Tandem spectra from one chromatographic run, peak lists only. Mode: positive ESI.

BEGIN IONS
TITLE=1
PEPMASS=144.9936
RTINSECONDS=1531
104.0719 22
106.0739 10
122.0999 100
123.1068 13
124.1014 38
132.1056 32
134.1048 16
END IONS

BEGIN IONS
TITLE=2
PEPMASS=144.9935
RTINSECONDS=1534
104.0753 14
106.0697 5
122.0986 100
124.0977 52
132.1049 20
134.1012 10
END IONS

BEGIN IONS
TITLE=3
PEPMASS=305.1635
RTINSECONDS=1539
212.4486 16
303.4726 100
END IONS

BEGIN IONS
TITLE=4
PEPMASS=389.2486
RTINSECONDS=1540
71.2627 15
287.4293 18
331.5335 23
387.6165 100
END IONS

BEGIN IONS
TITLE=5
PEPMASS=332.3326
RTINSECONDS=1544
91.1598 54
240.5159 100
241.5199 13
329.5197 12
330.5264 6
END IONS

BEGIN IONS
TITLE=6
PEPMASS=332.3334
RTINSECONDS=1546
91.1592 65
92.1623 7
240.5126 100
241.4359 4
241.5141 10
329.5187 8
END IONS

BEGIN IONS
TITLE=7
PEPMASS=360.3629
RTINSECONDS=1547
91.1598 64
268.5704 100
269.5739 31
287.4353 5
313.5104 29
END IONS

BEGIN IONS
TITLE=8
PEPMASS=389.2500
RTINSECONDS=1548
255.4895 18
287.4770 20
329.4738 15
386.5531 16
387.6196 100
END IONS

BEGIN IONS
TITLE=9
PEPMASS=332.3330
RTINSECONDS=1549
91.1578 37
240.5094 100
241.5224 20
END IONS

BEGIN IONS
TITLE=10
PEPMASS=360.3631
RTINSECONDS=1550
91.1599 20
92.1651 8
255.4169 5
268.5688 100
269.5764 29
313.5088 15
358.7096 5
END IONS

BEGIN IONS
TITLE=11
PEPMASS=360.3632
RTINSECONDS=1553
91.1580 63
92.1626 9
255.4108 8
256.4181 7
268.5688 100
269.5711 26
293.4568 5
313.5133 19
END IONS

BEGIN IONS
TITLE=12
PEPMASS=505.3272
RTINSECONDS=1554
437.6545 6
438.0766 8
457.7122 8
459.6770 6
461.7209 8
479.4429 9
503.8118 100
END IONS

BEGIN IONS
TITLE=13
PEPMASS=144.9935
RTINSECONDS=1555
104.0733 29
106.0741 9
122.0992 100
123.1036 7
124.0990 15
132.1050 17
134.1008 8
END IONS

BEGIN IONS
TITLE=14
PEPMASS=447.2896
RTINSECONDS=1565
444.7539 15
445.7130 100
END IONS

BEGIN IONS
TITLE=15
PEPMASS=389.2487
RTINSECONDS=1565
287.4405 23
317.5033 15
331.5464 28
387.6191 100
END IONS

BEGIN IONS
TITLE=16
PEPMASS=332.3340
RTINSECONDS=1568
91.1615 63
240.5151 100
241.5258 15
259.4090 9
329.5206 15
330.5203 13
END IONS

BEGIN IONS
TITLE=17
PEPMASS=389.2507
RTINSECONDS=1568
317.5082 18
331.5300 24
387.6154 100
END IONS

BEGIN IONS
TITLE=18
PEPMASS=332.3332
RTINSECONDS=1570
91.1612 27
240.5118 100
241.5184 18
248.4187 4
251.2411 6
273.4451 5
329.5270 10
330.5325 12
END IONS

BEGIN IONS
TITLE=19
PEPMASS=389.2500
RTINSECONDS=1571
317.5146 13
387.6241 100
END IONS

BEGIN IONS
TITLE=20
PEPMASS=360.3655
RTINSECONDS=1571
91.1574 39
255.4147 8
268.5699 100
269.5809 34
270.5780 7
313.5140 13
314.5179 13
315.5208 9
358.5439 5
END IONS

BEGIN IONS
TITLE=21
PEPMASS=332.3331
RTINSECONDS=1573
91.1597 38
92.1723 7
240.5136 100
241.5169 25
259.4050 5
329.5124 19
330.5304 9
END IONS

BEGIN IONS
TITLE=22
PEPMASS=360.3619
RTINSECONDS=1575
91.1605 28
255.4121 9
268.5699 100
269.5762 19
270.5917 5
289.4501 6
313.5126 17
314.5049 6
357.5464 5
357.6513 5
END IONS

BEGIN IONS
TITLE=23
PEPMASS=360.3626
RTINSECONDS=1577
91.1618 18
255.4272 8
268.5722 100
269.5798 17
271.4525 6
313.5125 26
357.5490 4
END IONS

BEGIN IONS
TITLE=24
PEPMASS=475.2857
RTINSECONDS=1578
429.7120 100
430.7080 68
472.7866 21
473.7584 41
END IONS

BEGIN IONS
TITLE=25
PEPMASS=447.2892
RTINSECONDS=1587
445.7163 100
END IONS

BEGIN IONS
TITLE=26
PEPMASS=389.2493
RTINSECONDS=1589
287.4330 29
317.5134 7
387.6160 100
END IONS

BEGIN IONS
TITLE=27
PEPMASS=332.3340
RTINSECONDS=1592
91.1598 41
92.1655 16
240.5115 100
241.5262 20
329.5138 14
330.5267 12
END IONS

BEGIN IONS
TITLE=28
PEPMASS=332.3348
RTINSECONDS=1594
91.1611 31
240.5147 100
241.5256 19
261.3901 5
273.4443 10
329.5226 6
330.5388 9
END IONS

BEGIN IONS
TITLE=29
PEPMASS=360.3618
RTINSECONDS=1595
91.1581 23
255.4195 7
268.5700 100
269.5742 18
271.4166 5
313.5099 20
357.5323 4
357.6115 8
END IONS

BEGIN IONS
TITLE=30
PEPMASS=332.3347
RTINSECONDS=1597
91.1604 48
240.5158 100
241.5211 27
248.3648 8
259.4259 11
329.5201 27
330.5292 18
END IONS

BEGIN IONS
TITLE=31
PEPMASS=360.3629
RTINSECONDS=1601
91.1596 30
255.4110 8
268.5730 100
269.5769 10
289.4472 8
313.5130 14
314.5284 6
END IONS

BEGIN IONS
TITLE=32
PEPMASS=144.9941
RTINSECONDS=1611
104.0738 18
106.0699 10
122.0994 100
123.1042 4
124.0990 40
132.1062 21
134.1049 15
END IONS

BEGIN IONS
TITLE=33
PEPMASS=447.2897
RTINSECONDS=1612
445.7210 100
END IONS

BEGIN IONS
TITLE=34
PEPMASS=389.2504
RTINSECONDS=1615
317.5047 19
387.6134 100
END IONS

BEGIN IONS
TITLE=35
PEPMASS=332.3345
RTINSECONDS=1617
91.1595 47
240.5113 100
241.5145 28
273.4433 6
275.4261 4
309.4759 6
329.5211 11
330.5181 5
330.6516 5
END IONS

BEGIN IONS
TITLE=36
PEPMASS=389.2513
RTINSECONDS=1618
287.4438 22
296.6241 12
387.6183 100
END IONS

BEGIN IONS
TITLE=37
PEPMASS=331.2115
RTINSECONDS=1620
91.1589 78
240.5131 100
241.5197 22
273.4416 9
296.0829 11
329.5202 53
END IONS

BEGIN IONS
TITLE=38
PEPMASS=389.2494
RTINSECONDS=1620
298.5793 25
315.4969 17
317.4843 21
329.5218 26
331.5439 19
341.5410 26
387.6185 100
END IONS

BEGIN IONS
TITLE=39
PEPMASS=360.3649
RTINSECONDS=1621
91.1580 34
255.4196 7
268.5705 100
269.5752 20
270.5788 4
289.4546 5
313.5098 22
358.7013 5
END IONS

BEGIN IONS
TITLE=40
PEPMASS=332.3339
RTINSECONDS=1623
91.1605 28
240.5141 100
241.5156 15
329.5198 19
END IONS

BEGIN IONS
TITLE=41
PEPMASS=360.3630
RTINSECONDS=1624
91.1577 38
92.1720 5
192.3074 6
255.4221 11
256.4293 7
268.5705 100
269.5742 22
313.5107 25
314.5110 6
END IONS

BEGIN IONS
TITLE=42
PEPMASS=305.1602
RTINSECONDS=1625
203.2963 14
212.4554 43
303.4721 100
END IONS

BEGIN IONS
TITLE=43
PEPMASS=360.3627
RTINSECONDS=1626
91.1592 41
92.1656 10
255.4119 9
268.5687 100
269.5716 12
270.5750 8
278.4259 5
289.4453 14
313.5117 17
314.5021 7
343.5417 6
END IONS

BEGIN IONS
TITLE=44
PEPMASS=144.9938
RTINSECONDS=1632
104.0734 28
106.0743 5
122.1010 100
124.1021 53
132.1059 42
134.1062 8
END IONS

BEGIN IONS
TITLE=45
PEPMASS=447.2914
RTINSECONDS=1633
445.2196 12
445.7099 100
END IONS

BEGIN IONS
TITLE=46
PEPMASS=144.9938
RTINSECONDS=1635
104.0748 28
106.0732 13
122.1007 100
123.1006 4
124.1005 32
132.1052 22
134.1055 13
END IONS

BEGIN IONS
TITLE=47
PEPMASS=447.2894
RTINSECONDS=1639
445.7128 100
END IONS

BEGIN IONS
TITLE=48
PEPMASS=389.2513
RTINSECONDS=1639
145.2173 14
287.4294 14
288.4359 16
331.5506 14
341.5351 16
342.5377 15
386.6051 11
387.6190 100
END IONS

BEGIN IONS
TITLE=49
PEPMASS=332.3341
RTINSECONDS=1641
91.1570 33
240.5092 100
329.5219 8
330.5383 4
END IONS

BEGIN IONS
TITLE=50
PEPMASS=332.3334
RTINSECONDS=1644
91.1585 30
240.5103 100
241.5137 13
329.5186 11
330.5358 8
330.6458 7
END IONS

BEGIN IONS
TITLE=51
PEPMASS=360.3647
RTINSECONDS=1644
91.1602 17
255.4140 8
268.5698 100
269.5746 14
289.4525 5
313.5087 20
314.5064 5
END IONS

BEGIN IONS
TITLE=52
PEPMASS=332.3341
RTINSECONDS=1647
91.1574 46
92.1620 5
240.5096 100
241.5168 17
329.5159 20
330.5239 9
END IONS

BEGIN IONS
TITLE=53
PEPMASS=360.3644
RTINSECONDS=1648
91.1579 25
92.1622 4
268.5685 100
269.5685 15
313.5059 13
END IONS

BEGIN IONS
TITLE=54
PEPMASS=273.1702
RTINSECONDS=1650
50.8532 100
212.3284 34
230.3761 78
231.3568 42
271.4125 91
END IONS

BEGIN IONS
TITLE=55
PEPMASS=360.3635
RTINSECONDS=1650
91.1590 39
268.5707 100
269.5714 39
313.5098 23
315.4898 6
318.3563 12
357.5517 8
END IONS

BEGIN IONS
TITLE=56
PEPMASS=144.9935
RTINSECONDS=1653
104.0729 30
122.0999 100
123.1048 10
124.1009 21
132.1067 17
134.1021 5
END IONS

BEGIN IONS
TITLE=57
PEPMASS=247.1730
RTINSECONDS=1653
102.2461 4
107.1800 11
124.2222 100
125.2248 8
148.2454 21
END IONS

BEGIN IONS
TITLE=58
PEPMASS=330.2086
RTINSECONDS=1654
91.1580 26
124.2220 72
125.2252 8
148.2487 23
165.2828 32
230.3757 39
231.3592 8
240.5120 100
241.5185 16
292.3486 9
327.7132 9
END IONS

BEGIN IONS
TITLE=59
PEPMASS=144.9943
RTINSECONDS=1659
103.9686 7
105.9651 4
121.9776 100
123.9784 22
131.9728 32
133.9709 7
END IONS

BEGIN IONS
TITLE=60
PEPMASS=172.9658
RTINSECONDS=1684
89.9230 8
90.9184 100
91.9164 6
92.9142 39
108.9292 8
118.9270 7
131.9445 15
149.9547 5
END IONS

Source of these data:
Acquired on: micrOTOF-Q II
Sample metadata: run type: blank
Title: Determinants of Chagas disease progression
Repository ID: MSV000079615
